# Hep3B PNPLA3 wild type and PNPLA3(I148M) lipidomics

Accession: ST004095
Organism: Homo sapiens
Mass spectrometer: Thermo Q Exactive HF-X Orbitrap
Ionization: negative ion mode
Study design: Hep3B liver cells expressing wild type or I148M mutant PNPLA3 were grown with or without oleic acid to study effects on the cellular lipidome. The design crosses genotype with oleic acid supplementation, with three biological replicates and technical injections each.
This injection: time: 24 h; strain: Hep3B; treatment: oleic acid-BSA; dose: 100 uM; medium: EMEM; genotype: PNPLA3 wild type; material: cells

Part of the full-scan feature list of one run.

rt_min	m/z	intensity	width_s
19.22	639.593	1.3e5	70
19.22	457.388	7.3e4	71
19.22	1499.986	4.2e4	20
19.22	831.650	3.9e4	8
19.23	565.556	2.6e5	83
19.23	583.530	2.5e5	91
19.23	514.454	4.6e4	18
19.25	623.599	4.3e4	49
19.25	1677.938	4.0e4	10
19.26	1541.964	1.3e5	10
19.26	702.587	7.7e4	97
19.26	1609.951	7.7e4	10
19.26	625.577	4.6e4	23
19.26	738.583	4.5e4	64
19.26	297.243	4.3e4	70
19.26	741.568	4.0e4	18
19.28	555.498	3.9e5	90
19.28	584.533	1.3e5	70
19.28	725.495	1.2e5	10
19.28	236.105	7.9e4	19
19.28	862.686	7.3e4	6
19.28	708.689	5.2e4	4
19.28	529.472	4.2e4	24
19.29	1473.977	3.9e5	10
19.29	221.154	6.6e4	42
19.31	1294.125	5.4e4	6
19.31	1387.963	4.2e4	11
19.32	227.092	5.1e4	122
19.34	1413.979	1.6e5	11
19.34	214.392	6.6e4	26
19.34	474.286	4.0e4	15
19.37	511.473	4.5e4	80
19.38	1439.996	1.9e5	10
19.38	1479.015	1.4e5	12
19.38	748.619	4.5e4	60
19.41	504.937	9.1e4	9
19.41	462.323	4.6e4	68
19.42	566.560	1.0e5	84
19.42	848.771	9.3e4	6
19.42	656.885	7.6e4	11
19.42	248.976	6.9e4	8
19.44	612.564	9.0e4	74
19.44	822.756	7.2e4	5
19.47	1466.012	4.2e4	7
19.48	1013.827	5.8e4	29
19.48	539.505	4.1e4	37
19.48	285.207	3.9e4	31
19.50	1592.376	5.8e4	6
19.51	1375.964	1.2e5	11
19.53	995.877	1.7e5	5
19.53	715.613	7.9e4	119
19.53	713.536	4.1e4	8
19.53	976.910	3.9e4	4
19.54	713.996	7.1e4	8
19.54	1063.864	4.4e4	4
19.56	579.572	1.7e5	102
19.56	244.901	1.6e5	132
19.56	1518.968	7.7e4	13
19.56	1586.956	5.5e4	10
19.57	1449.977	2.8e5	13
19.57	1294.125	6.5e4	3
19.57	230.986	4.0e4	20
19.59	556.501	1.5e5	91
19.59	569.514	7.9e4	68
19.60	528.470	1.8e5	72
19.60	485.420	1.1e5	70
19.60	513.451	1.1e5	72
19.60	1517.964	8.7e4	13
19.62	1475.992	2.8e5	12
19.62	747.616	1.8e5	136
19.62	713.495	7.8e4	16
19.62	1611.969	6.3e4	9
19.62	695.655	5.5e4	35
19.62	668.627	4.3e4	36
19.63	611.562	1.9e5	71
19.63	229.905	8.5e4	97
19.64	726.503	1.0e5	11
19.64	606.948	3.9e4	20
19.66	1543.978	8.5e4	10
19.67	216.879	9.9e4	21
19.67	218.878	8.0e4	20
19.67	308.916	5.7e4	15
19.67	302.831	4.2e4	43
19.67	436.877	4.1e4	9
19.69	848.772	3.2e5	5
19.69	219.878	1.2e5	35
19.69	239.092	8.8e4	24
19.69	744.598	6.0e4	67
19.69	396.968	5.9e4	13
19.69	1014.830	4.3e4	19
19.69	243.160	4.1e4	120
19.69	440.889	4.1e4	14
19.71	204.970	1.8e5	14
19.71	402.985	1.4e5	34
19.71	348.954	1.2e5	34
19.71	220.877	1.1e5	209
19.71	430.069	1.0e5	38
19.71	1481.027	8.8e4	9
19.71	221.878	8.6e4	24
19.71	874.787	6.4e4	9
19.71	430.929	6.3e4	14
19.71	357.011	6.2e4	26
19.71	298.957	5.8e4	14
19.71	265.950	4.4e4	17
19.72	214.392	9.4e4	28
19.72	304.914	8.3e4	14
19.72	876.802	7.9e4	5
19.72	404.929	7.9e4	14
19.72	873.719	7.7e4	7
19.72	356.144	5.6e4	15
19.72	581.138	4.3e4	56
19.72	248.714	4.3e4	5
19.72	429.150	4.0e4	12
19.72	232.914	3.9e4	13
19.73	222.878	1.8e5	54
19.73	248.936	8.7e4	11
19.73	580.576	8.0e4	84
19.73	211.097	7.6e4	12
19.73	1415.994	5.7e4	9
19.73	328.903	4.6e4	12
19.73	506.982	4.3e4	41
19.73	761.605	4.3e4	71
19.75	248.885	2.0e5	10
19.75	267.010	1.5e5	15
19.75	249.028	1.5e5	9
19.75	362.941	1.4e5	14
19.75	332.922	1.4e5	14
19.75	1442.011	1.1e5	13
19.75	248.984	7.8e4	9
19.75	207.088	7.0e4	21
19.75	333.938	6.8e4	23
19.75	359.071	6.2e4	11
19.75	435.894	5.2e4	34
19.75	248.928	5.2e4	11
19.75	532.942	5.2e4	29
19.75	300.902	4.7e4	13
19.75	396.891	4.2e4	14
19.76	400.909	1.6e5	32
19.76	224.880	9.2e4	17
19.76	248.988	7.5e4	10
19.76	317.951	7.2e4	12
19.76	439.888	5.1e4	26
19.76	401.925	4.8e4	33
19.76	418.959	3.9e4	10
19.78	372.902	5.4e4	13
19.79	214.388	9.6e4	15
19.79	436.949	9.0e4	18
19.79	464.955	6.0e4	23
19.79	394.892	5.1e4	25
19.79	260.916	4.5e4	27
19.79	326.905	4.1e4	10
19.79	530.868	4.0e4	23
19.81	446.906	2.1e5	33
19.81	514.893	1.3e5	30
19.81	531.409	4.9e4	5
19.82	249.035	1.7e5	16
19.82	607.604	1.4e5	109
19.82	1294.126	9.4e4	5
19.82	488.893	5.2e4	30
19.82	462.880	5.1e4	16
19.82	369.965	4.0e4	31
19.84	374.907	1.1e5	27
19.84	468.897	1.1e5	34
19.84	470.972	8.5e4	14
19.84	442.894	7.7e4	34
19.84	582.880	7.6e4	13
19.84	368.889	6.2e4	25
19.84	572.924	4.9e4	7
19.85	504.936	2.3e5	27
19.85	588.898	1.4e5	11
19.85	650.868	5.8e4	10
19.85	510.881	5.3e4	33
19.85	830.592	4.2e4	53
19.85	486.003	4.0e4	46
19.87	656.885	1.1e5	9
19.87	376.903	4.5e4	17
19.87	604.872	4.5e4	21
19.87	498.917	4.3e4	32
19.87	486.423	3.9e4	9
19.88	538.960	8.0e4	32
19.88	793.629	7.5e4	7
19.88	715.613	6.3e4	21
19.88	719.586	4.5e4	26
19.88	624.868	4.4e4	9
19.90	813.598	1.9e5	10
19.90	859.587	7.9e4	6
19.91	296.893	8.0e4	36
19.91	695.655	6.1e4	26
19.91	364.880	4.6e4	25
19.91	248.932	4.4e4	5
19.93	288.140	7.4e4	18
19.94	593.588	1.9e5	97
19.94	249.029	1.2e5	5
19.94	328.980	4.4e4	21
19.96	1403.994	3.6e5	11
19.96	928.834	5.5e4	7
19.96	248.927	5.3e4	15
19.97	286.027	2.0e5	10
19.97	334.997	1.5e5	25
19.97	975.766	1.2e5	4
19.97	248.940	9.7e4	22
19.97	949.750	9.4e4	4
19.97	248.984	6.6e4	11
19.97	727.510	6.2e4	12
19.97	1377.976	4.9e4	7
19.97	456.414	4.0e4	10
19.97	570.517	3.9e4	26
19.97	290.866	3.9e4	25
19.99	385.939	2.2e5	33
19.99	248.975	2.1e5	8
19.99	1478.007	1.5e5	12
19.99	541.483	9.5e4	67
19.99	954.850	9.1e4	5
19.99	407.169	9.1e4	20
19.99	280.898	6.5e4	37
19.99	1545.993	4.7e4	12
19.99	668.627	4.5e4	26
19.99	240.928	4.4e4	23
20.00	273.980	5.5e4	31
20.00	367.961	5.4e4	25
20.00	472.917	4.5e4	29
20.00	373.050	4.3e4	27
20.00	776.544	3.9e4	27
20.02	850.787	6.8e4	5
20.02	640.595	6.4e4	25
20.02	1482.037	6.4e4	14
20.02	216.980	5.4e4	20
20.03	645.150	4.7e4	20
20.03	431.030	4.4e4	31
20.03	606.947	4.2e4	24
20.05	723.686	4.6e4	21
20.05	514.454	4.5e4	12
20.05	578.869	4.3e4	19
20.06	814.601	1.0e5	9
20.08	797.602	1.1e5	10
20.08	859.587	8.6e4	7
20.08	793.629	8.0e4	7
20.08	843.593	3.9e4	5
20.09	294.950	2.8e5	30
20.09	667.624	7.5e4	26
20.09	556.880	5.6e4	22
20.09	604.872	5.5e4	7
20.09	522.915	4.9e4	16
20.09	582.531	4.6e4	29
20.09	299.259	4.1e4	52
20.11	656.885	1.1e5	10
20.11	410.951	5.2e4	23
20.11	525.471	4.9e4	34
20.11	542.486	4.1e4	11
20.12	274.977	2.1e5	35
20.14	202.928	3.3e5	41
20.14	536.884	1.6e5	13
20.14	306.919	1.5e5	33
20.14	238.932	1.4e5	35
20.14	248.940	9.0e4	7
20.14	608.607	7.6e4	70
20.14	622.623	7.4e4	59
20.14	248.985	6.1e4	7
20.14	471.404	5.9e4	22
20.14	386.940	5.2e4	33
20.14	231.985	5.1e4	11
20.14	396.891	4.6e4	8
20.14	453.926	3.9e4	27
20.15	249.033	2.3e5	8
20.15	248.936	1.0e5	7
20.15	250.108	9.9e4	34
20.15	942.850	9.3e4	5
20.15	247.820	8.8e4	5
20.15	371.901	5.7e4	6
20.15	248.989	5.1e4	16
20.15	396.968	4.9e4	5
20.15	227.967	4.3e4	34
20.17	214.390	9.1e4	8
20.17	297.059	6.4e4	35
20.18	977.782	1.6e5	5
20.20	951.766	2.0e5	7
20.20	925.751	1.4e5	4
20.23	226.966	2.5e5	30
20.23	225.007	1.1e5	10
20.23	856.763	4.0e4	4
20.24	904.833	4.2e4	5
20.25	849.719	2.8e5	5
20.25	336.942	1.1e5	12
20.25	215.004	7.6e4	9
20.25	217.000	6.3e4	7
20.25	285.909	5.5e4	13
20.25	268.954	5.1e4	24
20.25	891.722	5.1e4	8
20.25	892.725	4.7e4	8
20.25	299.026	4.3e4	13
20.27	257.052	4.5e4	11
20.29	1003.797	7.4e4	5
20.30	977.782	1.2e5	4
20.32	288.936	7.2e4	14
20.33	303.914	6.0e4	24
20.34	248.889	2.4e5	13
20.34	249.028	8.9e4	6
20.34	228.963	4.7e4	19
20.34	317.965	4.1e4	24
20.36	286.027	2.0e5	21
20.36	249.036	1.9e5	7
20.36	250.108	1.2e5	15
20.36	635.635	1.2e5	92
20.36	247.820	1.1e5	15
20.36	248.927	7.3e4	22
20.36	569.514	6.4e4	22
20.36	407.169	6.2e4	22
20.36	298.957	6.0e4	23
20.36	435.894	5.9e4	22
20.36	280.967	4.7e4	22
20.38	931.853	5.1e4	7
20.38	464.955	4.3e4	12
20.39	378.918	3.6e5	21
20.39	249.030	1.8e5	3
20.39	709.646	1.6e5	18
20.39	956.866	1.4e5	5
20.39	367.907	1.2e5	23
20.39	584.533	1.1e5	22
20.39	541.483	9.3e4	23
20.39	953.781	8.6e4	6
20.39	1459.044	5.9e4	10
20.39	230.931	5.5e4	22
20.39	300.902	4.5e4	18
20.39	302.832	4.0e4	19
20.39	297.059	3.9e4	21
20.41	334.997	1.8e5	22
20.41	348.954	1.2e5	21
20.41	514.893	1.0e5	17
20.41	430.928	6.4e4	8
20.41	373.049	4.4e4	22
20.41	488.893	4.1e4	6
20.42	555.499	3.2e5	22
20.42	332.922	1.5e5	21
20.42	402.985	1.4e5	21
20.42	374.907	1.0e5	18
20.42	1432.025	7.5e4	11
20.42	762.604	4.7e4	21
20.42	272.019	4.6e4	21
20.42	597.546	4.3e4	22
20.42	249.205	4.3e4	6
20.43	238.932	1.5e5	20
20.43	500.439	1.1e5	22
20.43	430.069	9.6e4	20
20.43	813.598	8.7e4	20
20.43	702.587	5.7e4	22
20.43	439.888	5.1e4	20
20.43	398.372	4.5e4	22
20.43	440.889	4.4e4	17
20.43	396.891	4.2e4	21
20.45	202.928	3.4e5	22
20.45	371.901	6.8e4	22
20.45	486.423	4.9e4	21
20.45	1012.875	4.0e4	4
20.47	915.766	1.3e5	5
20.47	440.419	7.7e4	26
20.47	610.561	4.9e4	14
20.47	328.904	4.6e4	19
20.47	372.902	4.4e4	22
20.47	260.916	4.4e4	13
20.47	243.947	4.2e4	33
20.47	324.968	3.9e4	17
20.48	267.010	1.8e5	23
20.48	889.751	9.2e4	3
20.48	357.011	8.3e4	13
20.48	506.981	4.4e4	20
20.50	486.997	6.3e4	25
20.50	429.150	5.4e4	18
20.50	356.144	4.6e4	22
20.51	248.945	2.8e5	22
20.51	248.948	2.5e5	21
20.51	249.033	2.3e5	6
20.51	214.391	8.7e4	16
20.51	248.993	7.5e4	22
20.52	452.923	3.8e5	20
20.52	204.970	1.9e5	21
20.52	400.909	1.7e5	20
20.52	485.420	1.0e5	22
20.52	470.972	9.1e4	17
20.52	457.388	8.1e4	21
20.52	367.961	6.9e4	16
20.52	234.929	6.9e4	20
20.52	308.916	5.2e4	17
20.54	504.936	2.6e5	9
20.54	583.530	2.2e5	22
20.54	536.884	1.9e5	17
20.54	446.906	1.8e5	20
20.54	306.919	1.6e5	20
20.54	639.593	1.2e5	20
20.54	468.896	9.7e4	19
20.54	442.894	8.6e4	9
20.54	667.624	7.5e4	21
20.54	333.938	7.1e4	18
20.54	280.898	5.7e4	9
20.54	401.925	5.5e4	8
20.54	273.980	5.4e4	17
20.54	582.880	4.7e4	8
20.54	402.885	4.6e4	15
20.54	328.980	4.4e4	21
20.56	499.435	2.5e5	23
20.56	274.977	2.2e5	19
